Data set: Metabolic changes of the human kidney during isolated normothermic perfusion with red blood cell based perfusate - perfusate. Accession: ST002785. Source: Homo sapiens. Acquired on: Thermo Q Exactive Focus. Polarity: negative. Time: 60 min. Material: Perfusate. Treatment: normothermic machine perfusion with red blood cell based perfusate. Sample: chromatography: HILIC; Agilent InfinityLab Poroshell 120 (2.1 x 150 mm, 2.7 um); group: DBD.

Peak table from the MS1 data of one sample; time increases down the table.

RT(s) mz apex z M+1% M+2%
307 92.011 7.7e4 - - -
307 123.989 3.0e4 - - -
309 134.080 3.8e4 - - -
310 115.021 1.1e5 - - -
311 89.001 6.9e4 - - -
312 89.006 3.0e4 - - -
313 92.011 8.8e4 - - -
314 333.131 4.2e4 - - -
315 89.047 1.7e5 - - -
316 189.861 1.1e5 - - -
316 220.873 4.4e4 - - -
316 118.927 3.2e4 - - -
316 148.096 1.1e5 - - -
316 164.091 5.9e4 - - -
317 216.853 1.5e5 - - -
317 143.035 5.5e4 - - -
317 156.012 4.3e4 - - -
317 761.576 3.0e4 - - -
317 89.001 1.8e5 - - -
318 131.061 4.9e4 - - -
318 89.047 1.5e5 - - -
318 92.011 1.3e5 - - -
318 207.139 3.6e4 - - -
318 150.075 4.9e4 - - -
319 172.088 1.3e5 - - -
319 191.858 9.0e4 - - -
319 193.854 4.0e4 - - -
319 140.009 3.4e4 - - -
319 116.071 3.0e4 - - -
320 145.050 5.3e4 - - -
320 147.056 5.1e4 - - -
320 92.058 1.2e5 - - -
320 175.124 7.6e4 - - -
320 289.985 3.3e4 - - -
321 174.040 3.2e4 - - -
322 93.038 5.7e4 - - -
322 118.031 1.6e5 - - -
322 242.220 3.2e4 - - -
323 89.002 2.1e5 - - -
324 89.006 3.6e4 - - -
324 144.066 5.7e4 - - -
324 139.016 3.8e4 - - -
325 126.998 3.3e4 - - -
325 135.027 1.1e5 - - -
325 125.001 8.2e4 - - -
325 211.082 4.3e4 - - -
325 373.963 3.2e4 - - -
325 148.980 1.1e5 - - -
325 114.024 4.3e4 - - -
325 199.998 3.5e4 - - -
325 175.098 3.3e4 - - -
326 150.002 3.3e4 - - -
326 89.046 2.3e5 1 7 -
326 92.058 1.4e5 - - -
326 224.104 3.6e4 - - -
327 161.108 1.2e5 - - -
327 118.031 1.6e5 - - -
327 177.012 1.1e5 - - -
327 256.129 3.3e4 - - -
327 215.074 3.1e4 - - -
327 115.920 1.5e5 - - -
327 183.069 1.2e5 - - -
327 160.954 9.8e4 - - -
327 184.073 7.4e4 - - -
327 206.055 4.8e4 - - -
327 216.014 4.2e4 - - -
327 89.042 4.1e4 - - -
327 190.121 3.3e4 - - -
328 188.022 1.7e5 - - -
328 92.058 1.5e5 - - -
328 220.022 7.3e4 - - -
328 118.927 3.5e4 - - -
328 242.113 3.2e4 - - -
328 319.071 3.7e4 - - -
328 180.078 6.0e4 - - -
329 188.949 1.7e5 - - -
329 202.041 9.4e4 - - -
329 311.295 3.0e4 - - -
329 174.002 2.0e5 - - -
329 224.022 9.0e4 - - -
329 172.030 5.5e4 - - -
329 129.017 7.2e4 - - -
329 175.028 3.4e4 - - -
329 206.163 3.0e4 - - -
330 216.880 1.8e5 - - -
330 115.021 2.3e5 - - -
330 89.047 1.9e5 - - -
330 169.834 1.5e5 - - -
330 92.059 1.2e5 - - -
330 92.011 1.2e5 - - -
330 171.831 8.9e4 - - -
330 269.087 7.9e4 - - -
330 239.128 3.5e4 - - -
330 161.072 5.2e4 - - -
330 276.135 4.3e4 - - -
330 89.006 4.1e4 - - -
330 125.900 3.4e4 - - -
330 273.985 3.3e4 - - -
331 288.986 2.6e5 - - -
331 291.996 1.5e5 - - -
